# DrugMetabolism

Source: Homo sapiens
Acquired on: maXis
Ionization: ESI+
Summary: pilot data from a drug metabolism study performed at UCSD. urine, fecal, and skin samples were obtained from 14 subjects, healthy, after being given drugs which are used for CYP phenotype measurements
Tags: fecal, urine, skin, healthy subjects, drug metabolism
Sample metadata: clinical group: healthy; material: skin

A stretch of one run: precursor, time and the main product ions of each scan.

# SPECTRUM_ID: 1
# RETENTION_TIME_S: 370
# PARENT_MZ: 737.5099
#1 99.0765 [554]
#2 101.0924 [551]
#3 117.0880 [999]
#4 175.1304 [690]
#5 247.8291 [851]
#6 267.1760 [825]
#7 305.8694 [658]
#8 325.2177 [743]
#9 380.2470 [614]
#10 409.2675 [570]
#11 409.7685 [561]
#12 438.2873 [975]
#13 447.2942 [560]
#14 467.3080 [757]
#15 467.8112 [570]
#16 496.3348 [793]
#17 554.3712 [618]
#18 737.5052 [538]

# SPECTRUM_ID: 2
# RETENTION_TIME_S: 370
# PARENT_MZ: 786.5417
#1 101.0660 [67]
#2 175.1353 [42]
#3 184.0696 [48]
#4 233.1682 [67]
#5 234.1792 [47]
#6 280.9408 [50]
#7 281.2470 [42]
#8 337.1129 [47]
#9 365.1422 [204]
#10 366.1428 [66]
#11 411.3682 [45]
#12 447.2922 [49]
#13 471.3250 [70]
#14 782.5974 [59]
#15 782.6320 [96]
#16 783.6277 [325]
#17 784.6314 [139]
#18 786.5422 [999]

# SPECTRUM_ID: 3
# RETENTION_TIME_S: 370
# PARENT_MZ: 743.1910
#1 99.0770 [782]
#2 108.0825 [589]
#3 115.0718 [333]
#4 117.0883 [894]
#5 166.1260 [284]
#6 175.1327 [999]
#7 233.1759 [533]
#8 244.1657 [301]
#9 438.2866 [357]
#10 447.2979 [312]
#11 496.8377 [287]
#12 505.3331 [291]
#13 621.4239 [354]
#14 679.4584 [357]
#15 737.5010 [417]
#16 739.6072 [785]
#17 740.6064 [610]
#18 741.5868 [659]

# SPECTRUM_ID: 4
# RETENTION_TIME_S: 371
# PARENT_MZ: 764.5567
#1 99.0737 [304]
#2 101.0913 [327]
#3 108.0827 [520]
#4 115.0725 [304]
#5 117.0861 [757]
#6 137.1035 [626]
#7 157.1169 [248]
#8 159.1345 [215]
#9 166.1266 [392]
#10 175.1308 [999]
#11 195.1478 [199]
#12 204.1530 [272]
#13 233.1734 [821]
#14 262.1945 [346]
#15 291.2211 [280]
#16 320.2418 [199]
#17 349.2602 [219]
#18 762.5566 [230]

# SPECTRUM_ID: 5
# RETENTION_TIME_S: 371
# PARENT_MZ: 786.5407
#1 184.0695 [25]
#2 233.1713 [32]
#3 244.1640 [22]
#4 302.2078 [35]
#5 365.1401 [70]
#6 389.2586 [27]
#7 395.2344 [23]
#8 445.2385 [30]
#9 496.7073 [20]
#10 503.7994 [23]
#11 679.4391 [24]
#12 737.4951 [22]
#13 782.5816 [38]
#14 783.6066 [139]
#15 784.0618 [73]
#16 784.5746 [66]
#17 784.6385 [87]
#18 786.5394 [999]

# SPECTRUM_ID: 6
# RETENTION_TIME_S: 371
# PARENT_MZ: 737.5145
#1 117.0857 [490]
#2 175.1307 [802]
#3 186.1219 [767]
#4 233.1726 [589]
#5 247.8275 [526]
#6 267.1778 [587]
#7 305.8727 [653]
#8 325.2187 [517]
#9 380.2476 [733]
#10 389.2505 [489]
#11 409.2688 [761]
#12 438.2888 [999]
#13 438.7895 [462]
#14 447.2939 [512]
#15 467.3104 [820]
#16 467.8103 [713]
#17 496.3269 [783]
#18 496.8304 [582]

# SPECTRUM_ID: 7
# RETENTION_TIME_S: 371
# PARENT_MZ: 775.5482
#1 81.0257 [294]
#2 101.0930 [330]
#3 117.0864 [746]
#4 157.1246 [338]
#5 175.1313 [623]
#6 186.1213 [999]
#7 206.1394 [356]
#8 215.1441 [932]
#9 233.1727 [367]
#10 244.1649 [896]
#11 273.1878 [768]
#12 302.2063 [718]
#13 360.2501 [423]
#14 447.3006 [458]
#15 505.3314 [392]
#16 563.3745 [329]
#17 621.4172 [281]
#18 680.4595 [276]

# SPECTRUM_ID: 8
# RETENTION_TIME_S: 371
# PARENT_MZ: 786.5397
#1 117.0906 [23]
#2 175.1306 [23]
#3 184.0697 [25]
#4 233.1751 [16]
#5 331.7268 [17]
#6 365.1342 [34]
#7 563.3740 [26]
#8 589.5411 [14]
#9 782.6007 [22]
#10 783.5342 [21]
#11 783.6083 [55]
#12 783.7203 [18]
#13 784.0591 [44]
#14 784.5690 [53]
#15 784.6335 [42]
#16 784.8150 [16]
#17 785.0300 [20]
#18 786.5378 [999]

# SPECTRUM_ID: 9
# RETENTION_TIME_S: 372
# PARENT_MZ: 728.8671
#1 99.0755 [368]
#2 108.0814 [912]
#3 115.0710 [408]
#4 117.0870 [999]
#5 137.1039 [775]
#6 157.1199 [390]
#7 166.1259 [695]
#8 175.1309 [926]
#9 186.1216 [461]
#10 195.1477 [437]
#11 195.8031 [302]
#12 233.1735 [774]
#13 273.1889 [276]
#14 291.2158 [419]
#15 447.2941 [367]
#16 505.3337 [433]
#17 621.4185 [276]
#18 679.4612 [303]

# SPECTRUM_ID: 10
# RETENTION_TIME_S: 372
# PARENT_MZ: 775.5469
#1 99.0766 [331]
#2 101.0917 [341]
#3 117.0868 [707]
#4 157.1198 [324]
#5 175.1325 [574]
#6 185.1142 [294]
#7 186.1226 [615]
#8 215.1450 [999]
#9 233.1756 [288]
#10 244.1651 [786]
#11 273.1859 [957]
#12 302.2076 [640]
#13 389.2501 [306]
#14 447.2938 [313]
#15 505.3387 [407]
#16 563.3757 [287]
#17 679.4617 [301]
#18 737.5009 [318]

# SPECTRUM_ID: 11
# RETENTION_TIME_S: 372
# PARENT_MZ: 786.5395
#1 117.0884 [13]
#2 175.1360 [17]
#3 233.1730 [11]
#4 365.1371 [29]
#5 389.2492 [16]
#6 392.3631 [10]
#7 445.2348 [17]
#8 563.3755 [19]
#9 604.5327 [10]
#10 621.4180 [14]
#11 750.5753 [15]
#12 775.5468 [10]
#13 783.6346 [71]
#14 784.0577 [16]
#15 784.5687 [55]
#16 784.6222 [36]
#17 785.0262 [16]
#18 786.5376 [999]

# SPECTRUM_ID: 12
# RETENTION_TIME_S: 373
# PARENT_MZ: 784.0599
#1 115.0707 [352]
#2 117.0867 [459]
#3 175.1312 [432]
#4 206.1265 [232]
#5 215.1466 [408]
#6 244.1662 [264]
#7 365.1358 [475]
#8 389.2542 [535]
#9 445.2787 [232]
#10 447.2909 [324]
#11 505.3322 [328]
#12 565.4070 [332]
#13 604.5292 [284]
#14 621.4214 [224]
#15 737.5046 [260]
#16 780.5628 [244]
#17 781.6146 [572]
#18 784.0616 [999]

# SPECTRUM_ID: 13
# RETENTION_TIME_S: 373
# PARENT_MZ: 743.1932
#1 99.0753 [300]
#2 108.0816 [271]
#3 115.0711 [401]
#4 117.0877 [813]
#5 166.1261 [249]
#6 175.1317 [800]
#7 232.1120 [201]
#8 233.1721 [317]
#9 244.1678 [324]
#10 351.2336 [194]
#11 389.2642 [251]
#12 467.3017 [242]
#13 467.8129 [244]
#14 505.3331 [232]
#15 739.6030 [266]
#16 740.5909 [203]
#17 741.5828 [999]
#18 743.1957 [397]

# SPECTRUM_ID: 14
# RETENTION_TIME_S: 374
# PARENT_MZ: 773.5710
#1 115.0712 [421]
#2 117.0879 [803]
#3 175.1310 [756]
#4 185.1136 [408]
#5 186.1220 [806]
#6 214.1354 [470]
#7 215.1452 [956]
#8 233.1736 [514]
#9 244.1657 [696]
#10 273.1862 [999]
#11 302.2070 [496]
#12 389.2485 [488]
#13 447.2937 [793]
#14 563.3770 [540]
#15 679.4608 [522]
#16 737.5000 [514]
#17 771.5180 [704]
#18 772.0186 [676]

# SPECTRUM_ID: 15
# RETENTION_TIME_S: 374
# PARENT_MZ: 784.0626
#1 99.0782 [364]
#2 101.0936 [264]
#3 117.0858 [347]
#4 157.1244 [267]
#5 175.1274 [208]
#6 185.1145 [236]
#7 215.1451 [350]
#8 273.1832 [270]
#9 297.2704 [229]
#10 365.1325 [451]
#11 389.2706 [205]
#12 447.2917 [420]
#13 563.3724 [323]
#14 679.4670 [288]
#15 737.4828 [215]
#16 781.5317 [205]
#17 781.6182 [857]
#18 784.0681 [999]

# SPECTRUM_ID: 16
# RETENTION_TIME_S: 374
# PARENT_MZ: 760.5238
#1 87.0416 [209]
#2 99.0757 [275]
#3 101.0916 [157]
#4 108.0809 [353]
#5 115.0709 [278]
#6 117.0872 [711]
#7 137.1020 [551]
#8 157.1222 [408]
#9 166.1250 [386]
#10 175.1313 [999]
#11 204.1521 [226]
#12 229.1411 [131]
#13 233.1741 [584]
#14 262.1935 [262]
#15 291.2155 [252]
#16 438.2861 [140]
#17 563.3915 [143]
#18 679.4652 [159]

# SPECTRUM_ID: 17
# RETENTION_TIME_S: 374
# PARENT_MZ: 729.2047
#1 99.0756 [578]
#2 108.0823 [679]
#3 115.0729 [416]
#4 117.0877 [999]
#5 137.1024 [660]
#6 157.1186 [331]
#7 166.1255 [704]
#8 175.1313 [913]
#9 186.1224 [484]
#10 195.1489 [504]
#11 195.8038 [357]
#12 215.1448 [528]
#13 233.1743 [706]
#14 244.1642 [302]
#15 273.1877 [326]
#16 447.2935 [516]
#17 505.3339 [318]
#18 563.3751 [336]

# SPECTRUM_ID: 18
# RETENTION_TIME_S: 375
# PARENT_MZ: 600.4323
#1 81.0268 [365]
#2 99.0712 [90]
#3 115.0699 [112]
#4 115.1084 [571]
#5 117.0867 [239]
#6 173.1535 [481]
#7 174.1525 [97]
#8 175.1281 [152]
#9 185.1325 [759]
#10 206.1339 [105]
#11 214.1535 [452]
#12 231.1896 [101]
#13 233.1731 [165]
#14 243.1738 [347]
#15 309.2794 [999]
#16 365.1393 [158]
#17 486.3520 [95]
#18 597.4890 [97]

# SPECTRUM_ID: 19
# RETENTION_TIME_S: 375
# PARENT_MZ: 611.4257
#1 115.1070 [40]
#2 116.0912 [31]
#3 135.1126 [33]
#4 185.1163 [31]
#5 261.1932 [28]
#6 283.2639 [27]
#7 393.3514 [26]
#8 411.3641 [44]
#9 423.3620 [324]
#10 424.3614 [104]
#11 425.3748 [26]
#12 445.2322 [28]
#13 608.4700 [27]
#14 608.5702 [31]
#15 609.3702 [26]
#16 609.4255 [26]
#17 609.4985 [85]
#18 611.4240 [999]

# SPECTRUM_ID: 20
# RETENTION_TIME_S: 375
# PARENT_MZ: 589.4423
#1 115.1082 [664]
#2 117.0875 [999]
#3 137.1037 [125]
#4 167.1036 [122]
#5 173.1503 [210]
#6 174.1426 [136]
#7 175.1300 [630]
#8 195.1348 [108]
#9 233.1733 [505]
#10 283.2649 [298]
#11 291.2178 [199]
#12 412.3699 [210]
#13 572.4374 [119]
#14 586.0562 [392]
#15 587.0474 [167]
#16 587.3922 [128]
#17 587.4543 [128]
#18 589.4387 [219]

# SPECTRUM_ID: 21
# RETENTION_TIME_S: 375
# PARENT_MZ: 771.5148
#1 115.0722 [255]
#2 117.0870 [357]
#3 157.1004 [302]
#4 157.1217 [184]
#5 175.1304 [392]
#6 185.1124 [201]
#7 186.1212 [592]
#8 233.1755 [229]
#9 244.1644 [241]
#10 389.2497 [233]
#11 447.2901 [300]
#12 505.3365 [210]
#13 563.3815 [264]
#14 621.4236 [235]
#15 679.4561 [282]
#16 735.4872 [197]
#17 737.4974 [210]
#18 771.5182 [999]

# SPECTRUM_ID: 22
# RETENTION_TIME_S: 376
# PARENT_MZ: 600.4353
#1 81.0257 [762]
#2 115.1095 [643]
#3 117.0863 [404]
#4 173.1511 [999]
#5 174.1573 [207]
#6 175.1328 [218]
#7 185.1330 [824]
#8 214.1559 [832]
#9 231.1976 [388]
#10 233.1766 [224]
#11 243.1768 [521]
#12 272.2029 [203]
#13 289.2354 [158]
#14 309.2791 [621]
#15 310.2830 [258]
#16 371.2398 [203]
#17 487.3321 [141]
#18 597.4607 [171]

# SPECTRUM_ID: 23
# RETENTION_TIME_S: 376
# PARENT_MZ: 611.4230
#1 101.0682 [11]
#2 115.1077 [22]
#3 173.1503 [14]
#4 185.1499 [12]
#5 283.2622 [12]
#6 309.2791 [13]
#7 331.2176 [11]
#8 337.0945 [13]
#9 355.2336 [11]
#10 383.3287 [11]
#11 408.3692 [11]
#12 411.3594 [17]
#13 423.2248 [11]
#14 423.3611 [30]
#15 425.3797 [18]
#16 608.9437 [34]
#17 609.4616 [28]
#18 611.4242 [999]

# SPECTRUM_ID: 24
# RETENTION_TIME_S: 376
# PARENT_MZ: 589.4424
#1 77.0555 [97]
#2 99.0767 [77]
#3 115.0706 [190]
#4 115.1088 [349]
#5 117.0873 [999]
#6 173.1512 [711]
#7 174.1427 [99]
#8 175.1296 [410]
#9 233.1726 [240]
#10 283.2610 [106]
#11 291.2177 [190]
#12 337.1040 [83]
#13 558.0180 [254]
#14 586.0414 [128]
#15 587.0518 [93]
#16 587.3887 [114]
#17 587.4295 [85]
#18 589.4341 [143]

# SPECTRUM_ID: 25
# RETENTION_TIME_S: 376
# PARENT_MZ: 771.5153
#1 87.0395 [150]
#2 117.0879 [410]
#3 157.1176 [166]
#4 175.1318 [293]
#5 185.1152 [157]
#6 186.1210 [217]
#7 215.1440 [148]
#8 233.1754 [149]
#9 244.1659 [260]
#10 273.1846 [358]
#11 331.2163 [150]
#12 389.2469 [150]
#13 447.2831 [183]
#14 563.3828 [169]
#15 621.4164 [159]
#16 679.4529 [225]
#17 737.4954 [162]
#18 771.5128 [999]

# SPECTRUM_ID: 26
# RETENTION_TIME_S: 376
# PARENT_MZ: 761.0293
#1 87.0394 [340]
#2 99.0745 [380]
#3 101.0918 [274]
#4 108.0815 [455]
#5 115.0712 [504]
#6 117.0873 [692]
#7 118.0916 [242]
#8 137.1005 [199]
#9 157.1186 [274]
#10 166.1249 [361]
#11 175.1309 [999]
#12 200.1210 [227]
#13 204.1567 [453]
#14 233.1738 [631]
#15 262.1955 [453]
#16 291.2169 [446]
#17 291.7232 [225]
#18 505.3347 [218]

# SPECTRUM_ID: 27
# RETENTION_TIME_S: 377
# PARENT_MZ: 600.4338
#1 81.0256 [613]
#2 115.1080 [757]
#3 117.0857 [439]
#4 173.1509 [721]
#5 174.1519 [81]
#6 175.1301 [273]
#7 185.1335 [614]
#8 214.1542 [999]
#9 231.1950 [323]
#10 233.1752 [228]
#11 243.1786 [317]
#12 272.1988 [158]
#13 301.7173 [115]
#14 309.2776 [590]
#15 310.2748 [78]
#16 371.2423 [116]
#17 429.2776 [171]
#18 597.4840 [82]

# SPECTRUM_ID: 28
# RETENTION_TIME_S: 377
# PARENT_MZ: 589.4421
#1 99.0759 [109]
#2 115.0883 [54]
#3 115.1078 [347]
#4 117.0877 [999]
#5 118.0942 [71]
#6 135.0989 [60]
#7 146.1052 [59]
#8 157.1226 [59]
#9 166.1273 [67]
#10 173.1500 [315]
#11 174.1559 [125]
#12 175.1300 [508]
#13 176.1335 [56]
#14 233.1723 [236]
#15 234.1802 [64]
#16 408.3170 [54]
#17 558.0167 [90]
#18 587.4080 [57]

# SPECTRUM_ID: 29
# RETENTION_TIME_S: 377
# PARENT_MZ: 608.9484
#1 115.1095 [641]
#2 125.0883 [391]
#3 137.1013 [300]
#4 173.1509 [441]
#5 208.0845 [283]
#6 231.1397 [283]
#7 272.2177 [425]
#8 272.6965 [400]
#9 359.2627 [283]
#10 423.3613 [682]
#11 425.3776 [383]
#12 567.5478 [308]
#13 605.2227 [308]
#14 605.4229 [608]
#15 605.4811 [999]
#16 606.4237 [491]
#17 606.5231 [558]
#18 608.9451 [641]

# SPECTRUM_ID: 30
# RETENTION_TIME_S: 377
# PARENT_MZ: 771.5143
#1 81.0265 [67]
#2 99.0765 [83]
#3 117.0865 [143]
#4 157.1024 [81]
#5 173.1153 [70]
#6 175.1296 [159]
#7 186.1236 [263]
#8 215.1426 [219]
#9 244.1678 [94]
#10 273.1848 [176]
#11 302.2109 [92]
#12 389.2534 [97]
#13 447.2927 [73]
#14 505.3325 [101]
#15 621.4030 [70]
#16 767.6346 [76]
#17 769.6826 [239]
#18 771.5153 [999]

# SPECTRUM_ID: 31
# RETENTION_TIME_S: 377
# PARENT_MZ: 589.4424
#1 97.0950 [58]
#2 99.0760 [92]
#3 101.0918 [92]
#4 115.0730 [114]
#5 115.1075 [731]
#6 117.0871 [999]
#7 118.0924 [76]
#8 173.1141 [63]
#9 173.1527 [453]
#10 174.1523 [148]
#11 175.1307 [577]
#12 176.1326 [90]
#13 203.1633 [77]
#14 231.1934 [68]
#15 233.1735 [393]
#16 234.1784 [67]
#17 291.2191 [122]
#18 586.0354 [100]

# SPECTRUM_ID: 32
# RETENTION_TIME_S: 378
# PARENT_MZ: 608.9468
#1 115.1079 [999]
#2 117.0855 [503]
#3 153.0467 [325]
#4 173.1499 [544]
#5 201.0021 [268]
#6 214.1529 [699]
#7 291.1540 [317]
#8 291.2284 [284]
#9 328.3111 [284]
#10 423.3634 [422]
#11 425.3572 [268]
#12 445.3719 [300]
#13 592.2405 [276]
#14 600.4296 [390]
#15 605.4341 [341]
#16 605.5049 [333]
#17 606.4294 [325]
#18 608.9420 [414]

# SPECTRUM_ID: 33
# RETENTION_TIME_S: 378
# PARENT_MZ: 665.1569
#1 99.0738 [53]
#2 108.0818 [46]
#3 117.0859 [82]
#4 118.0922 [38]
#5 175.1315 [68]
#6 233.1750 [33]
#7 495.2625 [63]
#8 551.3304 [72]
#9 663.4572 [122]
#10 663.5522 [999]

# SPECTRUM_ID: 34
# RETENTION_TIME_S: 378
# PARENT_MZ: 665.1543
#1 87.0384 [40]
#2 108.0818 [34]
#3 115.0720 [52]
#4 117.0861 [124]
#5 137.1049 [64]
#6 166.1250 [40]
#7 175.1330 [75]
#8 204.1524 [42]
#9 233.1740 [74]
#10 291.2163 [35]
#11 365.1358 [49]
#12 495.2652 [59]
#13 541.3965 [34]
#14 551.3254 [75]
#15 607.3836 [64]
#16 661.4598 [39]
#17 663.4530 [122]
#18 663.5545 [999]

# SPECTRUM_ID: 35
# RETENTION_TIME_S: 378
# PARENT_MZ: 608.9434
#1 115.1090 [557]
#2 117.0882 [392]
#3 167.1250 [455]
#4 173.1531 [721]
#5 213.1533 [480]
#6 214.1567 [999]
#7 215.1457 [379]
#8 331.2022 [519]
#9 337.1031 [822]
#10 411.3690 [493]
#11 423.3747 [455]
#12 534.3568 [392]
#13 588.5711 [480]
#14 589.4787 [430]
#15 605.4398 [582]
#16 605.4744 [619]
#17 606.4352 [506]
#18 607.4375 [607]

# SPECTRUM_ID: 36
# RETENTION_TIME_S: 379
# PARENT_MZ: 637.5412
#1 99.0779 [20]
#2 115.0704 [24]
#3 151.1087 [19]
#4 161.0845 [20]
#5 208.2254 [22]
#6 261.1178 [19]
#7 309.2822 [47]
#8 313.1669 [30]
#9 325.2043 [61]
#10 337.1020 [36]
#11 384.4002 [20]
#12 467.3264 [35]
#13 585.4049 [20]
#14 634.4647 [45]
#15 635.4308 [23]
#16 635.4681 [31]
#17 635.5228 [72]
#18 637.5392 [999]

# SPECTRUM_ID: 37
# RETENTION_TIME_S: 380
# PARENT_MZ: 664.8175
#1 99.0749 [182]
#2 108.0831 [647]
#3 115.0719 [240]
#4 117.0859 [999]
#5 137.1016 [193]
#6 157.1178 [201]
#7 166.1261 [298]
#8 175.1313 [800]
#9 233.1731 [433]
#10 327.0819 [201]
#11 365.1390 [227]
#12 440.2074 [196]
#13 495.2690 [663]
#14 551.3248 [626]
#15 607.3915 [777]
#16 608.3859 [254]
#17 661.4554 [328]
#18 662.9671 [198]

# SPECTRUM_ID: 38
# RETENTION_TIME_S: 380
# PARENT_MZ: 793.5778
#1 79.0592 [168]
#2 97.0621 [155]
#3 108.0815 [726]
#4 115.0719 [625]
#5 117.0870 [999]
#6 137.1042 [334]
#7 157.1216 [416]
#8 159.1375 [254]
#9 166.1254 [275]
#10 175.1313 [915]
#11 195.1483 [225]
#12 204.1543 [332]
#13 224.1710 [222]
#14 233.1742 [747]
#15 251.1846 [155]
#16 262.1956 [401]
#17 291.2141 [296]
#18 349.2594 [395]

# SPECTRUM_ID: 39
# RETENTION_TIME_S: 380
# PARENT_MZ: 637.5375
#1 118.0834 [23]
#2 198.1552 [17]
#3 227.1170 [17]
#4 233.1718 [19]
#5 279.1584 [17]
#6 310.3063 [23]
#7 325.2023 [54]
#8 337.1064 [16]
#9 352.6803 [22]
#10 404.2919 [23]
#11 619.4904 [21]
#12 634.4628 [36]
#13 634.5130 [27]
#14 634.5874 [20]
#15 635.4073 [42]
#16 635.4792 [24]
#17 635.9227 [17]
#18 637.5372 [999]

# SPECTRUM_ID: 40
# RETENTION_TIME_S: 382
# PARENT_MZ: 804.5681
#1 117.0872 [999]
#2 157.1000 [329]
#3 175.1330 [404]
#4 186.1231 [829]
#5 215.1440 [848]
#6 233.1746 [517]
#7 244.1653 [713]
#8 273.1857 [508]
#9 389.2538 [333]
#10 447.2931 [599]
#11 505.3351 [445]
#12 563.3741 [510]
#13 621.4196 [381]
#14 679.4619 [339]
#15 737.5015 [438]
#16 800.5333 [390]
#17 801.0344 [481]
#18 801.5431 [389]

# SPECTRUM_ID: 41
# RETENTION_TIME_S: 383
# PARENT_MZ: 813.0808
#1 115.0722 [192]
#2 117.0882 [232]
#3 186.1230 [209]
#4 215.1444 [235]
#5 244.1690 [328]
#6 302.2081 [297]
#7 331.2336 [291]
#8 389.2565 [235]
#9 390.2594 [173]
#10 447.2946 [221]
#11 505.3343 [232]
#12 563.3842 [232]
#13 564.3833 [175]
#14 621.4207 [263]
#15 663.4525 [201]
#16 679.4591 [269]
#17 804.5689 [258]
#18 813.0817 [999]

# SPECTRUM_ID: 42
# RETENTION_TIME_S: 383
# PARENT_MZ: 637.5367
#1 157.0985 [21]
#2 171.1127 [13]
#3 173.0654 [15]
#4 175.1368 [13]
#5 204.1598 [18]
#6 244.1667 [15]
#7 296.1489 [13]
#8 297.1967 [13]
#9 309.2823 [68]
#10 325.1333 [12]
#11 325.1969 [16]
#12 337.1080 [25]
#13 482.3206 [12]
#14 567.3259 [13]
#15 617.4439 [24]
#16 634.7881 [18]
#17 635.4697 [24]
#18 637.5377 [999]

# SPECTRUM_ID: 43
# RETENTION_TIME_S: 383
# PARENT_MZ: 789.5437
#1 99.0745 [238]
#2 101.0918 [207]
#3 108.0821 [290]
#4 115.0709 [426]
#5 117.0873 [671]
#6 124.0831 [179]
#7 125.0791 [263]
#8 137.1039 [302]
#9 157.1208 [223]
#10 166.1264 [356]
#11 175.1309 [999]
#12 204.1525 [366]
#13 215.1615 [137]
#14 233.1729 [708]
#15 262.1954 [207]
#16 291.2155 [304]
#17 349.2710 [136]
#18 663.4531 [192]

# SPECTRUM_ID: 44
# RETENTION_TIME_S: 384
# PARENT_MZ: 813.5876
#1 115.0714 [393]
#2 117.0867 [326]
#3 175.1297 [479]
#4 186.1219 [444]
#5 233.1759 [510]
#6 273.1787 [439]
#7 389.2502 [439]
#8 447.2941 [505]
#9 505.3396 [316]
#10 506.3409 [464]
#11 563.3798 [550]
#12 621.4140 [423]
#13 634.5720 [382]
#14 652.5922 [490]
#15 811.0844 [336]
#16 811.6219 [444]
#17 812.0607 [428]
#18 813.5857 [999]

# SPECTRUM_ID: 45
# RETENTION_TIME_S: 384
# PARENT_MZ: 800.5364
#1 101.0926 [205]
#2 115.0708 [201]
#3 117.0871 [449]
#4 175.1305 [285]
#5 186.1206 [394]
#6 233.1760 [393]
#7 244.1647 [395]
#8 273.1844 [371]
#9 331.2210 [210]
#10 389.2565 [235]
#11 447.2924 [309]
#12 505.3374 [381]
#13 563.3793 [275]
#14 621.4139 [302]
#15 679.4547 [233]
#16 737.5002 [241]
#17 797.6108 [197]
#18 800.5397 [999]

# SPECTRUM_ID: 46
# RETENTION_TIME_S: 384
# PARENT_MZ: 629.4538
#1 81.0249 [245]
#2 115.1077 [445]
#3 116.1128 [293]
#4 117.0862 [277]
#5 173.1520 [791]
#6 175.1283 [330]
#7 185.1331 [999]
#8 214.1538 [586]
#9 231.1954 [234]
#10 233.1752 [206]
#11 243.1753 [266]
#12 272.1927 [220]
#13 272.7052 [179]
#14 283.2587 [204]
#15 333.2964 [179]
#16 429.2781 [204]
#17 487.3235 [156]
#18 627.4753 [149]

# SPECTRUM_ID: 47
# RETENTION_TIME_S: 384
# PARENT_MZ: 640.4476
#1 243.1760 [35]
#2 309.2845 [58]
#3 325.1934 [40]
#4 337.1052 [64]
#5 637.5388 [999]
#6 637.9617 [39]
#7 638.5406 [499]
#8 640.4442 [888]

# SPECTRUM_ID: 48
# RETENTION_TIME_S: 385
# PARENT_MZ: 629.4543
#1 81.0252 [391]
#2 108.0825 [120]
#3 115.1080 [620]
#4 116.1143 [93]
#5 117.0875 [205]
#6 173.1520 [600]
#7 174.1549 [179]
#8 175.1324 [209]
#9 185.1334 [470]
#10 214.1544 [999]
#11 215.1452 [90]
#12 231.1926 [241]
#13 233.1739 [254]
#14 243.1755 [336]
#15 272.1981 [146]
#16 283.2629 [245]
#17 429.2876 [147]
#18 487.3269 [98]

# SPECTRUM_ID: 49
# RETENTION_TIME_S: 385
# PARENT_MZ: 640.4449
#1 173.1503 [21]
#2 185.1378 [20]
#3 214.1502 [15]
#4 217.1019 [21]
#5 309.2792 [15]
#6 311.2954 [14]
#7 325.1975 [18]
#8 637.4219 [18]
#9 637.5372 [471]
#10 637.9675 [39]
#11 638.5425 [351]
#12 640.4445 [999]

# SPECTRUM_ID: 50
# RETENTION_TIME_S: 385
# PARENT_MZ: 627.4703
#1 81.0255 [201]
#2 115.0739 [92]
#3 115.1080 [290]
#4 117.0880 [209]
#5 173.1511 [422]
#6 174.1434 [78]
#7 185.1355 [69]
#8 214.1559 [282]
#9 231.1862 [148]
#10 233.1784 [141]
#11 243.1761 [165]
#12 272.1955 [82]
#13 283.2639 [100]
#14 289.2371 [79]
#15 371.2421 [134]
#16 624.0298 [999]
#17 625.0333 [178]
#18 625.4725 [70]

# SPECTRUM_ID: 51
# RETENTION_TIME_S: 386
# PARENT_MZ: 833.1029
#1 81.0262 [316]
#2 117.0872 [322]
#3 173.0770 [999]
#4 173.1514 [792]
#5 174.0812 [271]
#6 175.1319 [428]
#7 185.1327 [546]
#8 214.1567 [421]
#9 215.1401 [338]
#10 231.1955 [670]
#11 233.1746 [469]
#12 243.1702 [491]
#13 244.1646 [310]
#14 272.1930 [367]
#15 273.1853 [310]
#16 347.2721 [252]
#17 369.2636 [354]
#18 447.2972 [271]

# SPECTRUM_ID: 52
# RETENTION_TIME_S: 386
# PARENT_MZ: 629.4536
#1 81.0259 [575]
#2 115.1082 [700]
#3 116.1144 [115]
#4 117.0864 [340]
#5 173.1524 [999]
#6 174.1596 [90]
#7 175.1336 [213]
#8 185.1336 [611]
#9 214.1548 [742]
#10 231.1936 [220]
#11 233.1708 [148]
#12 243.1747 [324]
#13 272.1960 [207]
#14 283.2615 [204]
#15 289.2396 [143]
#16 301.2163 [121]
#17 347.2763 [142]
#18 627.4814 [104]

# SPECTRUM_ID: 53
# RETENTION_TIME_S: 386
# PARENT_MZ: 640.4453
#1 101.0912 [12]
#2 115.1089 [26]
#3 173.1500 [24]
#4 214.1590 [14]
#5 243.1700 [19]
#6 309.2845 [16]
#7 326.2082 [13]
#8 337.1086 [11]
#9 637.5384 [350]
#10 637.9699 [16]
#11 638.5410 [202]
#12 640.4448 [999]

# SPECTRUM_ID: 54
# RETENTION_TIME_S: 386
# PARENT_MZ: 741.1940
#1 99.0765 [535]
#2 115.0709 [395]
#3 117.0877 [999]
#4 175.1297 [788]
#5 186.1232 [411]
#6 233.1770 [648]
#7 299.0616 [794]
#8 380.2457 [430]
#9 409.2665 [679]
#10 438.2832 [474]
#11 438.7897 [505]
#12 467.3099 [565]
#13 467.8067 [453]
#14 496.8329 [458]
#15 503.1150 [403]
#16 554.3651 [404]
#17 583.3961 [375]
#18 739.6033 [728]

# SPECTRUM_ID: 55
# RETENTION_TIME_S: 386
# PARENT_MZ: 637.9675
#1 115.1086 [543]
#2 117.0871 [282]
#3 147.1141 [221]
#4 173.1543 [999]
#5 175.1295 [248]
#6 185.1305 [362]
#7 214.1557 [644]
#8 217.1025 [228]
#9 283.2685 [261]
#10 311.3036 [248]
#11 325.1939 [510]
#12 326.1980 [315]
#13 567.4575 [268]
#14 617.4523 [429]
#15 634.5056 [248]
#16 635.4632 [650]
#17 635.5186 [355]
#18 637.9681 [711]

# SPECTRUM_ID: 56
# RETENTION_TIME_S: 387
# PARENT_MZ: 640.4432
#1 174.1563 [10]
#2 214.1515 [24]
#3 231.1956 [14]
#4 243.1756 [12]
#5 272.2033 [13]
#6 309.2772 [17]
#7 325.2041 [29]
#8 337.1079 [11]
#9 629.9504 [12]
#10 637.5380 [305]
#11 637.9644 [36]
#12 638.4750 [29]
#13 638.5392 [158]
#14 640.4453 [999]

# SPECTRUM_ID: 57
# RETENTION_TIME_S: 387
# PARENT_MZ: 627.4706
#1 81.0238 [350]
#2 115.0714 [98]
#3 115.1082 [363]
#4 173.1516 [760]
#5 185.1319 [335]
#6 214.1553 [283]
#7 231.1939 [169]
#8 233.1747 [144]
#9 243.1779 [288]
#10 272.1958 [118]
#11 283.2628 [100]
#12 311.2171 [110]
#13 371.2355 [110]
#14 479.9981 [93]
#15 545.3645 [92]
#16 624.0295 [999]
#17 625.0387 [170]
#18 625.5147 [128]

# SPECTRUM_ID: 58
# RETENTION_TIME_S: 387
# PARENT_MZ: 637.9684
#1 115.1083 [584]
#2 115.1216 [480]
#3 177.1119 [765]
#4 214.1564 [934]
#5 217.1029 [597]
#6 231.1926 [584]
#7 243.1756 [882]
#8 281.2588 [428]
#9 309.2826 [584]
#10 325.2045 [843]
#11 337.0984 [545]
#12 423.3662 [714]
#13 551.0261 [428]
#14 625.9813 [493]
#15 635.3406 [454]
#16 635.4694 [428]
#17 636.4612 [428]
#18 637.9724 [999]

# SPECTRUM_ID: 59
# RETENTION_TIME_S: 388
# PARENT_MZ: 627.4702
#1 81.0253 [511]
#2 115.1081 [681]
#3 117.0867 [396]
#4 173.1533 [999]
#5 175.1316 [180]
#6 185.1327 [710]
#7 214.1550 [783]
#8 231.1933 [423]
#9 233.1703 [134]
#10 243.1744 [493]
#11 272.1962 [273]
#12 283.2643 [105]
#13 289.2361 [99]
#14 301.2218 [107]
#15 347.2788 [89]
#16 371.2411 [166]
#17 427.3095 [89]
#18 624.0332 [990]

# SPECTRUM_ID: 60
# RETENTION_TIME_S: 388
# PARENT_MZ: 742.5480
#1 108.0803 [501]
#2 115.0724 [297]
#3 117.0878 [999]
#4 137.1023 [405]
#5 157.1171 [249]
#6 175.1299 [587]
#7 233.1738 [547]
#8 262.2539 [699]
#9 291.2178 [274]
#10 380.2501 [222]
#11 544.5034 [260]
#12 545.5103 [256]
#13 562.5200 [460]
#14 724.5663 [393]
#15 725.5738 [238]
#16 737.4956 [252]
#17 739.6028 [789]
#18 740.6084 [434]
